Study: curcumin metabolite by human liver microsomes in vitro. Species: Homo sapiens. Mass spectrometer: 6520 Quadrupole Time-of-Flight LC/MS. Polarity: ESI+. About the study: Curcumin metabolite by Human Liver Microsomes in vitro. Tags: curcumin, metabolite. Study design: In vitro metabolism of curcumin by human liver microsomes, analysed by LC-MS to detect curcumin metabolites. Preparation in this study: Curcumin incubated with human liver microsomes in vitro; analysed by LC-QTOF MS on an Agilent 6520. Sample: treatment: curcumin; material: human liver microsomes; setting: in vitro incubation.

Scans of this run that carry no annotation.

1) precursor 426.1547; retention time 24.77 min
55.0195 : 9761 | 71.0774 : 4963 | 85.1007 : 4763 | 85.1189 : 3330 | 86.0884 : 3875 | 97.0615 : 4805 | 133.0416 : 3384 | 136.0687 : 9111 | 137.1290 : 4678 | 147.1078 : 4319 | 150.0845 : 4668 | 153.1505 : 3721 | 161.0243 : 3259 | 169.1127 : 10000 | 201.1234 : 3582 | 215.9479 : 6460 | 231.2473 : 4153 | 255.1810 : 3643 | 256.8831 : 4343 | 260.2097 : 3589 | 281.8963 : 3591 | 307.0452 : 5073 | 307.2131 : 3359 | 322.3076 : 9375 | 338.1776 : 3848 | 339.0042 : 6064 | 345.9161 : 3545 | 348.1124 : 4575 | 348.8394 : 4438 | 351.1629 : 3252 | 353.2250 : 5273 | 369.8983 : 3472 | 375.3141 : 4897 | 383.2753 : 4016 | 387.1353 : 4846 | 417.2320 : 3142

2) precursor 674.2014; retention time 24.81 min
117.0521 : 4575 | 131.0659 : 5781 | 133.0842 : 3359 | 137.0589 : 2515 | 184.0723 : 10000 | 191.1119 : 3015 | 202.9991 : 5405 | 205.1242 : 4294 | 251.0771 : 4006 | 260.1578 : 2991 | 312.2064 : 3481 | 317.0093 : 3958 | 333.2361 : 3518 | 354.1193 : 2554 | 367.3215 : 4414 | 375.1370 : 4333 | 399.2899 : 4387 | 433.1813 : 2435 | 445.2179 : 7139 | 450.7144 : 4722 | 461.2589 : 2927 | 467.4403 : 4226 | 505.3145 : 4238 | 510.8916 : 6172 | 527.2258 : 2384 | 533.4681 : 2690 | 547.4183 : 5791 | 549.2578 : 3987 | 560.6901 : 2418 | 562.3834 : 2542 | 628.3140 : 6245 | 632.2161 : 3340 | 635.2287 : 4922 | 636.3033 : 3625 | 640.3653 : 3889 | 656.4997 : 2793

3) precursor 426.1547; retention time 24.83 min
69.0690 : 6783 | 71.0896 : 5982 | 85.0241 : 3959 | 89.0630 : 8266 | 97.1063 : 4553 | 99.0417 : 5113 | 124.0774 : 10000 | 145.0038 : 4546 | 163.0162 : 4497 | 184.0703 : 3983 | 185.1161 : 9018 | 195.0781 : 3956 | 197.0783 : 6640 | 205.0764 : 4521 | 222.9774 : 4312 | 251.9634 : 4300 | 267.0033 : 4447 | 280.9286 : 4850 | 300.9471 : 6370 | 302.8635 : 4919 | 309.1500 : 5555 | 319.1794 : 7033 | 322.3231 : 5408 | 327.0752 : 3937 | 328.8727 : 4774 | 332.9830 : 4374 | 338.9930 : 4708 | 340.3034 : 4607 | 341.0214 : 8045 | 341.2539 : 6174 | 355.2494 : 5020 | 364.0025 : 5285 | 381.9999 : 5830 | 383.2815 : 7809 | 390.8196 : 3934 | 409.2650 : 7033

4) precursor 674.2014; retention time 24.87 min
104.1061 : 3999 | 105.1034 : 4253 | 117.0901 : 10000 | 153.0663 : 2600 | 158.0852 : 3547 | 184.0720 : 7773 | 191.1388 : 4485 | 280.1121 : 3467 | 316.9421 : 4602 | 349.6628 : 4280 | 361.9886 : 2382 | 372.8330 : 2551 | 381.1101 : 3899 | 413.2767 : 2440 | 434.1135 : 4802 | 482.2312 : 3708 | 490.7486 : 4578 | 507.3668 : 3628 | 509.7756 : 2573 | 533.4025 : 5195 | 542.6165 : 3542 | 544.3281 : 3210 | 556.0435 : 4355 | 560.2952 : 2520 | 569.8680 : 2676 | 573.2681 : 6772 | 581.7121 : 5674 | 584.7019 : 3567 | 589.2228 : 4436 | 604.2958 : 2683 | 611.6237 : 2642 | 621.6898 : 3677 | 627.7699 : 3306 | 630.1606 : 5283 | 659.1617 : 4509 | 668.0977 : 6655

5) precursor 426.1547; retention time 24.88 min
57.0697 : 9482 | 58.0397 : 7206 | 71.0469 : 3972 | 89.0592 : 4276 | 108.0660 : 4634 | 109.0984 : 4452 | 111.1133 : 5240 | 127.0775 : 4517 | 137.0937 : 4089 | 151.0915 : 3948 | 161.0293 : 8985 | 163.0054 : 4738 | 177.1027 : 5029 | 185.1270 : 5056 | 215.1367 : 4233 | 229.0407 : 3438 | 233.1119 : 5067 | 258.1830 : 8440 | 283.9247 : 3502 | 290.1292 : 3478 | 293.1774 : 4290 | 299.1648 : 4706 | 305.2407 : 5232 | 310.8810 : 4589 | 311.2921 : 10000 | 319.9007 : 6416 | 320.8848 : 3494 | 330.1913 : 3739 | 334.1246 : 3785 | 338.1552 : 3534 | 345.1689 : 3518 | 347.1809 : 5419 | 369.1298 : 4129 | 369.2373 : 5275 | 383.1832 : 3924 | 386.3406 : 3547

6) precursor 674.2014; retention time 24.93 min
133.0827 : 2035 | 181.1159 : 3418 | 184.0705 : 10000 | 237.1443 : 1698 | 245.1836 : 3586 | 255.1224 : 4529 | 256.0588 : 1740 | 263.1196 : 1798 | 294.2003 : 1823 | 308.0930 : 1732 | 335.1393 : 1642 | 346.4048 : 2065 | 361.1934 : 1947 | 381.2877 : 2169 | 396.0275 : 4221 | 419.8275 : 2002 | 423.2279 : 1816 | 433.2596 : 1594 | 467.1241 : 2690 | 469.3392 : 3965 | 471.1483 : 2090 | 475.2173 : 2349 | 485.0744 : 1880 | 510.0938 : 2246 | 532.3733 : 2207 | 534.7144 : 1790 | 549.7933 : 2117 | 552.2021 : 1790 | 569.9974 : 2864 | 588.6192 : 1707 | 628.2576 : 1927 | 633.1199 : 1842 | 635.1499 : 2394 | 645.3246 : 2673 | 657.8478 : 1827 | 659.4233 : 2285

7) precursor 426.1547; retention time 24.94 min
59.0566 : 2751 | 64.9284 : 2566 | 69.0711 : 7441 | 84.8913 : 2454 | 94.0710 : 2566 | 95.0525 : 3445 | 95.0812 : 5229 | 99.0798 : 3743 | 109.0984 : 4583 | 111.0863 : 2622 | 123.0791 : 2534 | 124.1275 : 2610 | 137.0643 : 2568 | 137.0974 : 3142 | 156.0658 : 3552 | 163.0160 : 10000 | 165.1585 : 5010 | 212.0307 : 2615 | 217.9841 : 3711 | 224.9722 : 3137 | 232.0887 : 3411 | 273.8668 : 3838 | 280.9553 : 4312 | 291.1489 : 2595 | 299.9120 : 2537 | 311.2771 : 3264 | 324.3189 : 4675 | 327.8021 : 4204 | 328.8676 : 3875 | 333.1637 : 2751 | 341.0984 : 5063 | 355.3013 : 5410 | 367.8506 : 2477 | 371.2504 : 3464 | 387.2617 : 3760 | 412.2726 : 2554

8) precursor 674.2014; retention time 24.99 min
89.0596 : 3721 | 135.0050 : 4192 | 178.1062 : 3276 | 183.0961 : 4602 | 184.0773 : 7554 | 199.1029 : 10000 | 207.1039 : 5923 | 223.0931 : 2915 | 238.9978 : 6353 | 262.1107 : 4661 | 284.0356 : 3931 | 291.2201 : 4968 | 318.9286 : 3108 | 377.0150 : 3657 | 382.2741 : 2996 | 412.8558 : 3838 | 417.2783 : 5273 | 434.7850 : 9092 | 461.3165 : 3948 | 463.7824 : 5996 | 500.8511 : 3928 | 508.3521 : 3101 | 537.3107 : 4763 | 537.4301 : 3931 | 561.7996 : 2964 | 571.2773 : 3247 | 574.6226 : 6963 | 575.0110 : 6025 | 583.7737 : 6221 | 616.1995 : 3491 | 619.0970 : 6304 | 621.6835 : 5166 | 630.2295 : 4719 | 635.3760 : 3000 | 639.3209 : 8882 | 658.4270 : 2881

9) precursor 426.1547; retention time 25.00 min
59.0456 : 4011 | 59.0582 : 2878 | 71.0852 : 10000 | 85.0295 : 4175 | 89.0546 : 3745 | 113.0592 : 3665 | 114.0449 : 3567 | 133.0865 : 4849 | 139.0700 : 3542 | 144.0774 : 3501 | 157.0970 : 3464 | 161.0320 : 3740 | 164.1062 : 3306 | 169.0809 : 3440 | 178.0240 : 3994 | 178.1153 : 3003 | 179.1716 : 3108 | 194.9851 : 3184 | 215.0366 : 3542 | 219.2116 : 3354 | 247.0064 : 3745 | 254.9767 : 3950 | 263.1168 : 5508 | 277.1290 : 3950 | 307.1992 : 2942 | 310.8714 : 4180 | 319.1912 : 4456 | 328.2187 : 3088 | 333.8390 : 3555 | 340.3565 : 3828 | 351.8322 : 3015 | 352.3350 : 3137 | 357.0971 : 2788 | 362.8397 : 3054 | 369.1555 : 4543 | 408.2193 : 2888

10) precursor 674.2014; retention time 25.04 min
59.0565 : 6013 | 80.9739 : 3614 | 133.0856 : 8288 | 162.0728 : 3785 | 163.0188 : 5803 | 179.1093 : 4511 | 183.1064 : 10000 | 184.0816 : 7305 | 223.1294 : 9221 | 224.1294 : 4796 | 263.0959 : 4718 | 278.1215 : 4641 | 325.1885 : 4815 | 339.1728 : 5433 | 349.1132 : 4953 | 353.1901 : 5411 | 401.9792 : 7482 | 444.2564 : 4837 | 450.1815 : 6952 | 475.9522 : 3609 | 496.1625 : 7824 | 534.1512 : 6063 | 541.7258 : 5682 | 545.7435 : 3824 | 548.3572 : 4732 | 561.2481 : 4232 | 563.8192 : 9967 | 573.2946 : 4186 | 587.1301 : 8719 | 595.3071 : 4867 | 602.2431 : 4644 | 622.2567 : 3595 | 628.3091 : 4605 | 632.0031 : 3912 | 639.1360 : 4053 | 663.1211 : 7526

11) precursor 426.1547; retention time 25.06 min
56.0445 : 6875 | 59.0591 : 4206 | 67.0543 : 10000 | 73.0235 : 7197 | 81.0701 : 6047 | 89.0583 : 3961 | 123.0335 : 7049 | 123.1223 : 5868 | 147.0586 : 4231 | 161.0274 : 8447 | 167.0549 : 4281 | 177.1003 : 6572 | 188.0679 : 7054 | 191.1330 : 4985 | 196.1056 : 4370 | 213.0970 : 5094 | 223.0248 : 6047 | 240.8242 : 5714 | 255.1276 : 5699 | 261.0340 : 3951 | 264.8979 : 5541 | 279.8848 : 3891 | 296.9066 : 4730 | 310.8361 : 6766 | 322.2990 : 5556 | 324.3352 : 5972 | 327.2258 : 4918 | 329.1462 : 6781 | 348.8168 : 4147 | 366.2460 : 3929 | 370.3757 : 4040 | 384.2621 : 5615 | 385.1802 : 4055 | 385.2658 : 4385 | 397.2379 : 4048 | 411.1707 : 5744

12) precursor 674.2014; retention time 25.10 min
59.0474 : 2578 | 83.0865 : 5620 | 85.1149 : 2554 | 86.0972 : 3901 | 89.0637 : 2607 | 117.1001 : 3401 | 133.0916 : 2236 | 140.8353 : 2130 | 141.0902 : 2346 | 169.0849 : 2198 | 175.1230 : 3901 | 184.0717 : 10000 | 191.1216 : 2715 | 193.1205 : 2927 | 211.1238 : 2285 | 216.8726 : 5688 | 221.1365 : 3755 | 232.1455 : 2125 | 252.9493 : 1899 | 263.9257 : 1947 | 349.1640 : 1913 | 385.3683 : 2178 | 403.9576 : 1901 | 451.4873 : 4546 | 468.2845 : 1920 | 478.5209 : 2097 | 505.9845 : 3914 | 533.2841 : 3726 | 563.3642 : 2262 | 569.6262 : 1914 | 574.3835 : 2761 | 577.6415 : 2177 | 618.1528 : 2396 | 631.0229 : 1978 | 658.0963 : 2664 | 658.9793 : 1965

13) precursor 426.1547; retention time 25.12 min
57.0696 : 10000 | 60.0530 : 5698 | 70.0666 : 4807 | 83.0455 : 6104 | 83.0799 : 6240 | 89.0619 : 4316 | 102.0826 : 5698 | 109.0982 : 5693 | 111.1171 : 8872 | 125.0912 : 4023 | 133.0845 : 4451 | 134.0876 : 4065 | 135.0805 : 5630 | 138.0648 : 5723 | 145.0149 : 4915 | 163.0157 : 8511 | 163.1487 : 5864 | 173.1258 : 6221 | 208.8776 : 6255 | 239.1082 : 4270 | 268.8754 : 4004 | 276.8556 : 8662 | 301.1155 : 7749 | 309.2712 : 3787 | 339.0847 : 5986 | 348.8349 : 4597 | 351.0645 : 4373 | 358.2977 : 4224 | 363.9510 : 6440 | 365.2113 : 4375 | 371.1634 : 5562 | 382.2350 : 6499 | 383.2643 : 9614 | 385.1558 : 4119 | 385.3624 : 4016 | 409.2093 : 4180

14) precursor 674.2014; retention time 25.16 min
71.0897 : 8361 | 73.0624 : 7958 | 88.0486 : 7647 | 97.0652 : 4248 | 175.1002 : 4718 | 184.0716 : 10000 | 249.1176 : 3092 | 273.1057 : 4842 | 279.1187 : 5538 | 285.2594 : 3596 | 291.1325 : 4460 | 291.1596 : 3467 | 294.9151 : 3526 | 307.1695 : 5013 | 325.9178 : 3257 | 353.8381 : 2797 | 435.3042 : 3402 | 439.0345 : 6148 | 444.7299 : 6944 | 471.1528 : 7973 | 491.3640 : 2921 | 497.1554 : 3619 | 520.6883 : 3327 | 530.7296 : 2872 | 532.0373 : 4354 | 557.1395 : 3927 | 575.3432 : 3451 | 582.7136 : 3694 | 587.9055 : 3043 | 612.6535 : 3612 | 614.4042 : 3971 | 618.1907 : 5543 | 629.0986 : 3229 | 635.2507 : 3870 | 639.3333 : 2769 | 656.3369 : 3612

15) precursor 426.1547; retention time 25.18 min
69.0670 : 5647 | 72.0853 : 4723 | 100.0508 : 8714 | 149.1386 : 4847 | 161.0330 : 6825 | 183.0491 : 5037 | 184.0719 : 4858 | 192.1094 : 5292 | 208.9925 : 5580 | 209.1146 : 10000 | 219.1677 : 6638 | 229.1637 : 6612 | 231.1322 : 4424 | 242.8537 : 4955 | 275.1939 : 3867 | 283.1592 : 4039 | 286.1759 : 4465 | 291.1303 : 5127 | 293.1698 : 5191 | 305.7961 : 4398 | 315.1147 : 9237 | 322.3136 : 3788 | 324.3152 : 6907 | 326.8613 : 3770 | 327.2107 : 4035 | 335.8319 : 4865 | 336.8260 : 3871 | 346.8521 : 6948 | 349.2129 : 5292 | 367.2101 : 4491 | 368.1982 : 7622 | 372.1669 : 4405 | 373.3007 : 5606 | 383.2072 : 3829 | 390.8769 : 5123 | 409.2697 : 5856

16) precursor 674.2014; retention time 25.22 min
59.0594 : 2259 | 70.0675 : 2991 | 99.0400 : 4006 | 109.0595 : 1664 | 111.0820 : 2096 | 118.0954 : 5561 | 147.1175 : 3448 | 184.0792 : 10000 | 184.1106 : 2773 | 186.1098 : 2323 | 192.1302 : 2114 | 192.1512 : 1799 | 205.1920 : 1681 | 284.2244 : 2234 | 301.1515 : 2120 | 313.2484 : 2639 | 322.2451 : 2401 | 342.0177 : 2230 | 360.1667 : 2975 | 375.1868 : 2135 | 397.1230 : 2575 | 406.1823 : 2296 | 418.1530 : 1820 | 433.6514 : 2501 | 482.0422 : 1741 | 487.1138 : 1645 | 487.4135 : 2183 | 504.7648 : 2522 | 513.2410 : 2809 | 522.1835 : 1852 | 526.3257 : 1665 | 543.6664 : 1752 | 589.1375 : 1664 | 637.3664 : 2469 | 658.6199 : 3370 | 666.2731 : 1664

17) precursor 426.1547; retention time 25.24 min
81.0694 : 5024 | 95.0841 : 6504 | 96.0893 : 9580 | 109.0960 : 4673 | 113.0574 : 6729 | 113.0907 : 6890 | 116.1538 : 3965 | 137.0549 : 4641 | 139.0110 : 5806 | 151.0987 : 9375 | 163.0177 : 8521 | 209.8997 : 4856 | 211.1691 : 5918 | 223.9268 : 6079 | 252.1229 : 4705 | 252.8532 : 4497 | 256.9362 : 6738 | 257.8450 : 10000 | 265.0962 : 4124 | 281.9043 : 7866 | 284.8893 : 4563 | 307.2660 : 4023 | 310.2403 : 4492 | 310.2873 : 4307 | 315.1165 : 7056 | 318.1204 : 4221 | 329.7585 : 6694 | 331.8066 : 4397 | 340.9111 : 4099 | 353.1814 : 6436 | 353.2299 : 4177 | 355.2319 : 5005 | 369.7918 : 7993 | 371.1558 : 8589 | 385.3330 : 3972 | 401.1606 : 6797

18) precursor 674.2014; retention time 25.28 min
59.0466 : 5947 | 72.0907 : 8159 | 102.0624 : 7183 | 133.0804 : 8853 | 133.1142 : 2607 | 162.1058 : 3049 | 177.0827 : 10000 | 248.8118 : 3367 | 249.1561 : 2876 | 257.0808 : 2830 | 317.1941 : 3833 | 381.3035 : 4888 | 381.3435 : 3140 | 387.2669 : 2695 | 391.8981 : 3306 | 395.3025 : 2715 | 422.2579 : 5322 | 422.3011 : 4009 | 473.2074 : 2617 | 505.3128 : 3364 | 537.8622 : 2869 | 545.2645 : 2642 | 553.4183 : 3196 | 560.2425 : 2920 | 574.2726 : 2695 | 585.4084 : 2932 | 599.3132 : 3264 | 605.1726 : 2981 | 610.6756 : 3542 | 615.2780 : 2646 | 618.3040 : 4285 | 629.9947 : 2654 | 630.8043 : 3140 | 656.3118 : 3252 | 657.3385 : 3088 | 667.3093 : 3533

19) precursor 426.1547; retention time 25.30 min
57.0699 : 4492 | 59.0497 : 5200 | 73.0423 : 3767 | 83.0813 : 4250 | 90.0611 : 7188 | 91.0344 : 3848 | 97.0257 : 3899 | 109.0931 : 4734 | 133.0826 : 6138 | 136.0822 : 4409 | 145.0029 : 6538 | 156.0179 : 5386 | 161.0258 : 10000 | 183.0239 : 4707 | 197.0916 : 5176 | 223.0811 : 5356 | 233.8410 : 4207 | 243.0280 : 4255 | 245.2320 : 6514 | 265.1007 : 5303 | 267.0994 : 5444 | 267.1459 : 4956 | 269.8918 : 4255 | 301.1410 : 4248 | 309.2834 : 7827 | 311.2898 : 4329 | 323.2998 : 3901 | 328.0599 : 4236 | 330.1714 : 3918 | 352.2999 : 5859 | 354.8922 : 3833 | 371.1363 : 4277 | 385.2566 : 4973 | 386.2131 : 6924 | 388.1296 : 4500 | 393.3239 : 3799

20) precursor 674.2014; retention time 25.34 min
93.0718 : 10000 | 95.0835 : 5054 | 104.1016 : 7139 | 137.0867 : 3406 | 183.1668 : 3254 | 184.0662 : 3926 | 184.0970 : 3501 | 197.1117 : 3181 | 291.0816 : 4336 | 306.7335 : 3640 | 338.9222 : 7617 | 369.1696 : 5835 | 377.1810 : 3508 | 408.7039 : 2986 | 408.9619 : 3066 | 427.7287 : 4309 | 477.1647 : 2910 | 521.9241 : 2988 | 526.6768 : 4919 | 530.0564 : 4065 | 538.7723 : 5264 | 549.1365 : 6162 | 558.2651 : 3115 | 570.2413 : 6792 | 582.4479 : 3809 | 592.2787 : 4143 | 599.6198 : 4795 | 602.9870 : 4224 | 613.1818 : 3179 | 629.1901 : 4988 | 630.1201 : 3513 | 656.9154 : 3025 | 657.2218 : 6372 | 659.4552 : 3174

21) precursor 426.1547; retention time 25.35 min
57.0687 : 3625 | 95.0856 : 8784 | 99.0406 : 3293 | 109.1018 : 8896 | 125.0953 : 6924 | 145.0095 : 4314 | 149.1202 : 3745 | 161.0292 : 4612 | 163.0659 : 5889 | 184.0744 : 4087 | 209.1051 : 3228 | 214.9171 : 4138 | 219.1471 : 3154 | 225.0752 : 3108 | 233.1192 : 3064 | 239.0723 : 4766 | 261.0346 : 3518 | 268.1509 : 3892 | 295.1935 : 4268 | 301.1379 : 6714 | 304.8655 : 4448 | 306.2317 : 5820 | 307.2708 : 3933 | 308.8247 : 10000 | 315.1394 : 3125 | 319.1813 : 3730 | 329.2198 : 3923 | 331.7907 : 4028 | 339.2438 : 4851 | 341.0224 : 6216 | 343.2189 : 3855 | 349.7661 : 3047 | 383.2704 : 4656 | 391.2567 : 3621 | 392.2780 : 3176 | 393.0175 : 3682

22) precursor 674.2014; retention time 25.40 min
71.0814 : 3354 | 85.1035 : 2478 | 152.1105 : 1628 | 179.1268 : 2196 | 184.0761 : 10000 | 184.1219 : 2417 | 250.0013 : 1476 | 307.2585 : 1832 | 362.8606 : 1185 | 377.1863 : 1864 | 398.8151 : 1188 | 473.2796 : 1953 | 496.2778 : 1730 | 496.8357 : 1181 | 497.7485 : 1157 | 511.1253 : 1355 | 520.3654 : 2517 | 525.0996 : 1733 | 529.3698 : 1699 | 529.7363 : 1898 | 533.7560 : 1443 | 558.1071 : 1780 | 584.2816 : 1917 | 605.4771 : 1185 | 605.9034 : 1271 | 609.0338 : 1262 | 618.2208 : 1451 | 628.8237 : 2144 | 637.1310 : 1866 | 639.8679 : 1692 | 640.2314 : 1451 | 640.5834 : 2146 | 643.9999 : 1324 | 657.1697 : 1266 | 668.3458 : 1157 | 674.2110 : 2834

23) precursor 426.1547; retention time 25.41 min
89.0571 : 6279 | 107.0831 : 10000 | 111.0726 : 6064 | 133.1028 : 7832 | 143.0087 : 6650 | 145.0071 : 4084 | 151.1179 : 7129 | 153.0152 : 3655 | 153.0887 : 5859 | 161.0279 : 5952 | 163.0244 : 4360 | 165.0596 : 4175 | 169.0851 : 4688 | 173.0100 : 5903 | 173.8627 : 4585 | 187.0677 : 5176 | 189.1161 : 3545 | 193.1899 : 5249 | 213.1677 : 4968 | 219.1701 : 6226 | 255.1159 : 5039 | 281.1241 : 4102 | 286.8118 : 3904 | 293.1708 : 3867 | 295.1892 : 4648 | 296.9460 : 3633 | 301.1268 : 3662 | 308.9060 : 3987 | 309.2637 : 6313 | 328.1513 : 6904 | 349.2242 : 3818 | 353.1801 : 4355 | 367.0452 : 4805 | 375.3351 : 3862 | 391.3378 : 4136 | 397.1683 : 7876

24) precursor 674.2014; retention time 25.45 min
69.0739 : 2407 | 71.0815 : 2268 | 97.0306 : 5220 | 97.0949 : 3943 | 133.0852 : 3452 | 184.0737 : 10000 | 184.8318 : 2050 | 233.1155 : 2448 | 243.1524 : 2153 | 263.2012 : 2324 | 307.1836 : 2805 | 307.6666 : 5947 | 344.9628 : 2025 | 347.1346 : 2839 | 411.1399 : 2507 | 426.5157 : 2098 | 430.0250 : 2144 | 445.9194 : 2180 | 467.3601 : 1906 | 504.3863 : 2217 | 511.1058 : 2219 | 515.7057 : 2299 | 547.0130 : 2336 | 549.0637 : 1899 | 550.8701 : 3525 | 572.3389 : 2134 | 572.6822 : 3887 | 584.3337 : 1876 | 599.4406 : 2078 | 610.6653 : 2302 | 611.8207 : 2539 | 616.0865 : 3081 | 617.3401 : 1908 | 628.4383 : 2883 | 631.5137 : 3579 | 660.2820 : 2803

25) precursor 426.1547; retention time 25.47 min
102.0633 : 5039 | 123.0776 : 10000 | 133.0814 : 4387 | 147.1108 : 4246 | 151.1412 : 4443 | 163.0239 : 5420 | 164.0745 : 5415 | 175.0660 : 4749 | 197.0976 : 7427 | 201.1255 : 4619 | 230.8951 : 5361 | 233.0776 : 5361 | 233.1768 : 5542 | 253.1245 : 9712 | 258.9674 : 5776 | 263.2415 : 5708 | 267.1171 : 6577 | 277.9449 : 7607 | 278.8651 : 4524 | 290.0630 : 4219 | 295.1436 : 4099 | 297.8328 : 4526 | 298.8883 : 4094 | 308.9450 : 4509 | 315.1047 : 5508 | 317.2044 : 6914 | 317.7835 : 3999 | 319.1793 : 4531 | 351.8060 : 7134 | 352.1680 : 6001 | 354.0971 : 4399 | 383.2650 : 5352 | 397.2554 : 4404 | 408.3720 : 4939 | 409.2737 : 6963 | 411.0763 : 5703

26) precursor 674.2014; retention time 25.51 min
57.0694 : 4329 | 83.0440 : 2998 | 113.0592 : 5220 | 162.0651 : 1985 | 184.0715 : 10000 | 188.0068 : 2186 | 197.9916 : 4666 | 233.1763 : 3020 | 251.2164 : 1815 | 328.7544 : 2277 | 353.9282 : 2595 | 366.2636 : 1984 | 407.2915 : 4487 | 439.2759 : 2827 | 451.2616 : 1995 | 478.3230 : 1997 | 483.8446 : 2120 | 496.7451 : 2484 | 506.7097 : 2340 | 520.6312 : 2257 | 524.1800 : 6187 | 546.2953 : 2115 | 555.7958 : 4563 | 562.0220 : 2025 | 603.5558 : 5039 | 607.8908 : 1942 | 616.8917 : 1826 | 621.2845 : 2101 | 628.2885 : 1926 | 630.6196 : 4375 | 632.4637 : 2089 | 637.8399 : 1989 | 640.2805 : 2477 | 644.2707 : 2009 | 645.4354 : 3816 | 655.9604 : 3398

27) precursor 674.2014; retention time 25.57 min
123.0462 : 1849 | 124.0469 : 2629 | 131.0645 : 1525 | 153.0787 : 3223 | 159.0803 : 1934 | 184.0696 : 10000 | 192.1253 : 2096 | 212.8592 : 1676 | 227.2046 : 1420 | 290.0889 : 2385 | 339.3101 : 1489 | 341.0438 : 1923 | 345.1560 : 2756 | 370.3542 : 3411 | 386.2555 : 1407 | 387.1459 : 2386 | 402.2152 : 2098 | 409.2437 : 2507 | 428.9363 : 1578 | 452.2687 : 1445 | 453.3531 : 1757 | 463.2054 : 4321 | 468.3256 : 1781 | 476.5148 : 2573 | 478.7667 : 1488 | 484.7405 : 2042 | 492.2894 : 1975 | 493.0151 : 1494 | 505.2332 : 1595 | 551.2963 : 1589 | 556.8373 : 1787 | 595.3717 : 1697 | 599.9963 : 2178 | 611.1561 : 2130 | 630.1144 : 1503 | 640.3304 : 1899

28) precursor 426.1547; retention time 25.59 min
57.0720 : 8959 | 67.0499 : 5853 | 69.0784 : 5173 | 83.0817 : 3919 | 89.0613 : 9310 | 95.0862 : 5128 | 111.0435 : 3979 | 117.0813 : 3954 | 133.0904 : 5208 | 144.9995 : 5188 | 161.0256 : 9570 | 162.0970 : 5243 | 185.0856 : 4247 | 197.1480 : 4760 | 219.1249 : 4222 | 219.1786 : 8769 | 221.1143 : 4567 | 224.9004 : 5243 | 229.1221 : 4357 | 244.0987 : 4405 | 263.1919 : 5453 | 279.8808 : 6043 | 293.0811 : 4275 | 307.2226 : 4062 | 311.2903 : 5643 | 319.1870 : 10000 | 326.8348 : 8344 | 327.1667 : 4037 | 340.8900 : 7474 | 348.0991 : 4107 | 369.2880 : 6363 | 370.1400 : 5563 | 371.1020 : 4482 | 389.7759 : 4555 | 408.3127 : 3952 | 411.3017 : 5508

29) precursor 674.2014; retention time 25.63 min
59.0476 : 5767 | 95.0478 : 2742 | 104.1008 : 3176 | 133.0932 : 2859 | 137.0898 : 2256 | 155.2046 : 2534 | 175.8314 : 1925 | 184.0694 : 10000 | 184.1264 : 1879 | 209.1187 : 1991 | 279.1109 : 3772 | 283.1523 : 5503 | 288.1400 : 2646 | 313.8490 : 2712 | 371.2947 : 1980 | 397.1686 : 2256 | 417.1906 : 2167 | 485.2385 : 4119 | 505.2158 : 2871 | 508.2566 : 2267 | 525.2611 : 4197 | 529.4011 : 1901 | 559.1388 : 4067 | 587.3250 : 2467 | 587.6650 : 2034 | 611.0249 : 2969 | 617.4402 : 2104 | 619.2040 : 2115 | 623.2396 : 2255 | 628.1335 : 2537 | 629.2495 : 1901 | 636.1205 : 6108 | 638.2228 : 2008 | 638.3064 : 4458 | 657.0924 : 2329 | 659.7053 : 3257

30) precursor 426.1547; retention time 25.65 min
81.0708 : 4448 | 89.0578 : 2458 | 93.0733 : 4348 | 108.0452 : 3125 | 109.0989 : 2246 | 111.1141 : 2522 | 115.0297 : 2656 | 115.0786 : 2412 | 133.0831 : 10000 | 143.0815 : 2712 | 151.1452 : 4817 | 163.0185 : 2522 | 177.1238 : 3521 | 177.1640 : 2830 | 184.0919 : 5405 | 194.9804 : 2339 | 209.1207 : 2428 | 209.1919 : 3596 | 219.1731 : 2656 | 235.1329 : 2490 | 250.1198 : 2766 | 261.0247 : 2488 | 271.0639 : 2421 | 292.1603 : 2344 | 292.8822 : 2656 | 306.8150 : 3562 | 309.2365 : 3152 | 311.2992 : 2358 | 326.1765 : 2263 | 331.0958 : 2751 | 341.0929 : 2324 | 365.0498 : 2839 | 367.0159 : 2493 | 381.2200 : 2778 | 383.0041 : 3159 | 383.2688 : 2947

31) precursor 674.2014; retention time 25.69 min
70.0590 : 3325 | 80.9472 : 2310 | 99.0406 : 4360 | 153.0907 : 2327 | 164.0686 : 2759 | 184.0686 : 10000 | 184.1278 : 2078 | 321.1095 : 2037 | 357.9930 : 2976 | 361.1170 : 2722 | 365.1469 : 2952 | 368.2529 : 3391 | 377.6543 : 3481 | 428.6633 : 2341 | 441.0706 : 1866 | 458.7689 : 3201 | 494.7434 : 2659 | 502.3132 : 2253 | 512.7202 : 2025 | 524.5469 : 2986 | 537.6893 : 3093 | 549.7152 : 4167 | 554.7018 : 2240 | 573.1115 : 1941 | 588.8771 : 2417 | 590.2961 : 2054 | 608.6143 : 2551 | 617.2905 : 1958 | 620.0555 : 4006 | 620.1013 : 1909 | 628.0728 : 2588 | 634.9258 : 1812 | 637.8667 : 1945 | 639.4017 : 1890 | 641.2106 : 2197 | 641.3407 : 3887

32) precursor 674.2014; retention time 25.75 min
89.0562 : 10000 | 89.0704 : 6651 | 109.0960 : 5549 | 147.1185 : 5312 | 175.1018 : 4479 | 184.0663 : 8456 | 193.0524 : 4138 | 193.1574 : 6888 | 195.1344 : 4639 | 196.9631 : 4364 | 199.1176 : 5917 | 228.8919 : 4563 | 237.0726 : 3372 | 257.1562 : 5894 | 314.0174 : 3592 | 319.0006 : 5761 | 334.2025 : 7467 | 347.1537 : 3522 | 349.0602 : 3771 | 397.1002 : 4066 | 403.0565 : 4051 | 443.8001 : 4326 | 447.1984 : 7305 | 459.2948 : 8034 | 496.1611 : 3372 | 523.2252 : 3569 | 554.7787 : 3470 | 567.3250 : 5385 | 577.4106 : 3791 | 601.3224 : 5969 | 603.8207 : 3479 | 616.0278 : 5781 | 618.0607 : 3803 | 626.4410 : 3811 | 633.0911 : 5515 | 641.4250 : 3436

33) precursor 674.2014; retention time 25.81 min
113.0925 : 8247 | 149.1271 : 7930 | 149.1868 : 3882 | 184.0836 : 3796 | 227.0597 : 5781 | 233.1741 : 7764 | 241.1483 : 4460 | 250.1138 : 6509 | 270.1960 : 4243 | 277.0882 : 4924 | 328.1766 : 3687 | 335.1032 : 3721 | 337.2077 : 5234 | 397.2498 : 4666 | 417.2947 : 4160 | 428.2175 : 10000 | 435.2511 : 3931 | 463.2087 : 4460 | 501.7253 : 5146 | 505.8762 : 6201 | 542.1605 : 3660 | 552.7306 : 4028 | 573.5531 : 5005 | 596.9991 : 4795 | 599.2961 : 5386 | 610.2772 : 6182 | 615.6602 : 4241 | 617.2249 : 5093 | 621.4324 : 5015 | 628.8970 : 3740 | 636.2484 : 3843 | 640.9316 : 5044 | 657.3068 : 5391 | 657.3533 : 3655 | 657.4763 : 8311 | 659.1238 : 4407

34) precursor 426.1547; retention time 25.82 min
69.0693 : 9927 | 79.0544 : 5874 | 89.0563 : 5796 | 91.0689 : 3845 | 95.0800 : 4795 | 101.0208 : 3831 | 111.1221 : 4062 | 113.0572 : 4915 | 126.0918 : 5347 | 128.0708 : 7051 | 144.0739 : 5439 | 147.1123 : 5010 | 150.0589 : 4966 | 161.0334 : 5376 | 171.1379 : 9141 | 185.1091 : 5859 | 205.0237 : 6255 | 209.1012 : 3850 | 219.1749 : 10000 | 227.8799 : 4282 | 239.0944 : 4172 | 242.0998 : 5913 | 255.8626 : 4346 | 261.0221 : 4829 | 284.1656 : 4587 | 287.7761 : 4141 | 305.2092 : 7041 | 311.2757 : 6904 | 322.9994 : 4785 | 329.8935 : 4126 | 331.1401 : 6523 | 335.3235 : 7632 | 338.3063 : 4255 | 342.1115 : 4133 | 353.1964 : 4956 | 355.1718 : 4133

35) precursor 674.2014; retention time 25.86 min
89.0564 : 7613 | 95.0887 : 3298 | 147.1003 : 5479 | 157.0442 : 2598 | 175.1260 : 5004 | 184.0690 : 6172 | 223.1529 : 6121 | 257.0937 : 2923 | 291.7405 : 4482 | 291.7794 : 2656 | 337.2181 : 2618 | 358.8018 : 4160 | 363.1750 : 6287 | 383.1714 : 3313 | 388.9401 : 2605 | 423.3631 : 4718 | 430.9569 : 5637 | 431.0040 : 4572 | 472.1774 : 3026 | 478.8553 : 5723 | 497.2607 : 3167 | 512.2457 : 3907 | 517.3175 : 4701 | 551.2210 : 3223 | 582.7812 : 2712 | 597.0706 : 3971 | 599.3375 : 2936 | 614.6404 : 2789 | 618.0902 : 2697 | 624.5211 : 2769 | 625.4113 : 2545 | 629.1754 : 3524 | 630.2881 : 10000 | 639.3511 : 2960 | 658.9277 : 2746 | 660.0591 : 3355

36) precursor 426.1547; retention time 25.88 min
57.0691 : 5059 | 59.0594 : 10000 | 90.0581 : 7920 | 95.0900 : 3057 | 107.0826 : 4099 | 109.1010 : 3464 | 117.0889 : 6582 | 146.0928 : 7104 | 154.1228 : 3789 | 171.1486 : 4221 | 184.0764 : 5498 | 203.1814 : 3333 | 219.1198 : 3035 | 227.0520 : 3179 | 256.8932 : 2998 | 266.1705 : 3015 | 268.1179 : 3276 | 268.7940 : 3022 | 285.2480 : 4675 | 296.1433 : 3501 | 303.2271 : 5972 | 317.1311 : 3005 | 333.1624 : 3074 | 339.1837 : 3447 | 341.0013 : 3164 | 349.1597 : 2976 | 350.1404 : 3003 | 351.0680 : 5132 | 355.1802 : 3101 | 355.2272 : 3948 | 369.1276 : 3999 | 371.2645 : 3682 | 383.2715 : 4331 | 385.0947 : 4119 | 389.1865 : 3191 | 411.2641 : 3582

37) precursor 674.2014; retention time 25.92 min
73.0307 : 1869 | 74.0913 : 2341 | 87.0421 : 4216 | 133.0137 : 1248 | 133.0824 : 2146 | 175.1312 : 2607 | 184.0661 : 10000 | 184.0975 : 2971 | 219.1776 : 2664 | 223.0939 : 1232 | 249.1444 : 2377 | 275.0754 : 2159 | 275.1132 : 1339 | 295.1407 : 2988 | 314.8513 : 1879 | 367.3146 : 1193 | 407.2034 : 1296 | 412.8835 : 1431 | 417.2082 : 1560 | 421.0172 : 1849 | 421.1792 : 2542 | 428.9492 : 1527 | 502.7318 : 1686 | 528.8097 : 1421 | 537.8957 : 1854 | 546.6945 : 1504 | 556.4718 : 1840 | 571.3789 : 1823 | 574.0564 : 1738 | 577.1514 : 1842 | 580.7290 : 2961 | 581.0023 : 1414 | 592.0395 : 1235 | 597.6306 : 1387 | 602.1429 : 1769 | 626.8384 : 1379

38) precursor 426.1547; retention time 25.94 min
57.0692 : 6680 | 83.0484 : 8423 | 85.0268 : 4995 | 87.0400 : 6763 | 89.0658 : 10000 | 97.0635 : 9629 | 102.0639 : 5493 | 113.0574 : 4753 | 119.0847 : 6572 | 123.1099 : 9341 | 133.0859 : 5073 | 137.1333 : 5444 | 161.0164 : 4805 | 168.1171 : 7324 | 173.1114 : 8203 | 175.1096 : 7007 | 188.0612 : 6963 | 189.0906 : 5620 | 198.0328 : 4675 | 216.1125 : 4827 | 219.1646 : 5259 | 227.1235 : 4663 | 283.2096 : 5352 | 286.9709 : 4702 | 320.8533 : 7246 | 324.3317 : 4849 | 339.2373 : 5620 | 339.3124 : 4795 | 349.7893 : 6299 | 355.2804 : 4382 | 364.8395 : 4207 | 381.2147 : 5190 | 381.2852 : 4224 | 382.7765 : 4326 | 389.7797 : 5103 | 409.2080 : 4656

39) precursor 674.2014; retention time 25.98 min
109.0971 : 3064 | 124.0794 : 5835 | 124.1127 : 3145 | 133.0833 : 8706 | 184.0716 : 10000 | 195.1041 : 4373 | 271.0754 : 3303 | 279.1600 : 6328 | 280.8691 : 3936 | 301.1166 : 4653 | 302.6799 : 3049 | 339.1947 : 4382 | 342.4080 : 3044 | 347.1305 : 3857 | 351.2543 : 3047 | 369.1265 : 3218 | 428.3204 : 4412 | 435.0930 : 3096 | 435.8564 : 2878 | 461.6652 : 4910 | 473.1919 : 3689 | 474.9207 : 4744 | 489.1864 : 2734 | 515.9512 : 4553 | 520.6838 : 6089 | 523.2125 : 3540 | 560.7875 : 3962 | 567.1219 : 3398 | 579.3049 : 3145 | 590.2399 : 6851 | 593.9537 : 3718 | 607.0267 : 7593 | 608.3579 : 3196 | 615.3499 : 3396 | 627.4819 : 2976 | 632.2126 : 3220

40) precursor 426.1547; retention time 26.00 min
59.0500 : 5762 | 86.0995 : 6865 | 97.1049 : 4351 | 110.1045 : 5806 | 121.1040 : 5190 | 141.0470 : 4001 | 151.1451 : 4556 | 163.0107 : 10000 | 164.1451 : 5474 | 183.0841 : 4631 | 184.0815 : 3943 | 200.0584 : 5952 | 211.1521 : 6362 | 219.1666 : 6958 | 233.1113 : 6504 | 255.1247 : 5688 | 265.1589 : 5991 | 285.0273 : 3972 | 295.1493 : 4011 | 295.8192 : 6577 | 299.1041 : 6606 | 306.0038 : 6338 | 307.1834 : 5469 | 309.1865 : 7217 | 311.2893 : 4951 | 315.8453 : 4729 | 341.0176 : 3804 | 345.0141 : 3843 | 350.7893 : 6348 | 353.8732 : 6050 | 368.7100 : 4458 | 383.2730 : 8071 | 391.3401 : 4355 | 391.9187 : 6914 | 408.7841 : 4963 | 413.0913 : 4736
